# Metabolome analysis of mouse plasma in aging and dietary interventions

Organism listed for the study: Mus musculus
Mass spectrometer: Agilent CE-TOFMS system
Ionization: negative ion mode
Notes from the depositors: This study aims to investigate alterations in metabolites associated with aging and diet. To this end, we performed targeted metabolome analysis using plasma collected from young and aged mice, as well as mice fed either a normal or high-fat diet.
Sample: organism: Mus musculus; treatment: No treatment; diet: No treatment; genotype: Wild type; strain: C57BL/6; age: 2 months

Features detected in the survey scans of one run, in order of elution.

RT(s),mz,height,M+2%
721,119.990,5.8e3,-
721,121.139,2.7e3,-
721,118.364,1.8e3,-
722,92.215,4.0e3,-
722,118.808,1.5e3,-
723,120.800,2.7e3,-
723,62.068,1.5e3,-
723,120.844,2.6e3,-
723,106.019,1.5e3,-
724,59.915,7.7e3,-
724,119.964,6.5e3,-
724,61.784,1.6e3,-
725,60.420,4.3e3,-
725,121.678,1.5e3,-
725,682.012,3.6e3,-
725,60.556,3.6e3,-
725,96.975,2.1e3,-
725,61.730,1.6e3,-
727,120.378,4.8e3,-
727,118.605,1.6e3,-
727,61.702,1.6e3,-
727,294.983,2.3e3,-
727,121.511,1.7e3,-
728,124.041,1.7e3,-
728,118.916,1.6e3,-
729,60.122,8.5e3,-
729,118.960,1.6e3,-
730,59.843,9.1e3,-
730,120.175,7.4e3,-
730,118.516,1.8e3,-
731,58.777,4.1e3,-
732,118.301,2.0e3,-
733,60.168,6.7e3,-
733,124.037,1.8e3,-
733,118.770,1.6e3,-
733,123.991,1.9e3,-
734,60.475,4.0e3,-
734,120.909,2.6e3,-
735,94.990,1.9e3,-
735,118.074,1.9e3,-
736,59.654,1.4e4,-
736,60.901,2.7e3,-
737,60.213,6.2e3,-
737,58.969,4.2e3,-
737,209.032,3.7e3,-
737,394.979,1.6e3,-
737,92.215,4.6e3,-
737,118.105,1.8e3,-
737,61.528,1.7e3,-
738,119.531,1.6e4,-
738,119.901,7.0e3,-
739,60.819,2.7e3,-
739,121.607,1.6e3,-
740,118.276,2.0e3,-
741,59.960,7.1e3,-
741,60.276,5.4e3,-
741,155.001,1.5e3,-
741,120.391,4.5e3,-
742,60.149,7.1e3,-
742,144.997,2.7e3,-
743,58.751,4.1e3,-
743,121.382,2.0e3,-
743,94.993,1.8e3,-
743,103.003,1.8e3,-
743,61.611,1.6e3,-
744,59.956,7.3e3,-
745,60.665,3.2e3,-
745,294.977,2.1e3,-
745,118.390,1.9e3,-
745,120.212,6.7e3,-
745,92.164,5.4e3,-
745,60.439,4.3e3,-
745,58.898,4.0e3,-
745,58.503,2.3e3,-
745,121.357,2.0e3,-
745,61.583,1.6e3,-
746,60.733,2.9e3,-
746,92.427,2.4e3,-
747,174.989,1.2e4,-
747,68.998,5.0e3,-
747,58.662,3.8e3,-
747,734.002,1.5e3,-
747,59.889,8.4e3,-
747,61.465,1.8e3,-
747,118.960,1.7e3,-
748,120.493,3.8e3,-
748,60.611,3.6e3,-
749,92.148,9.8e3,-
749,58.866,4.0e3,-
749,124.041,1.8e3,-
749,121.601,1.6e3,-
750,120.570,3.6e3,-
751,119.964,6.7e3,-
751,60.403,4.6e3,-
751,94.993,1.9e3,-
751,121.517,1.7e3,-
751,118.605,1.7e3,-
751,60.150,6.8e3,-
751,294.977,2.4e3,-
751,121.210,2.2e3,-
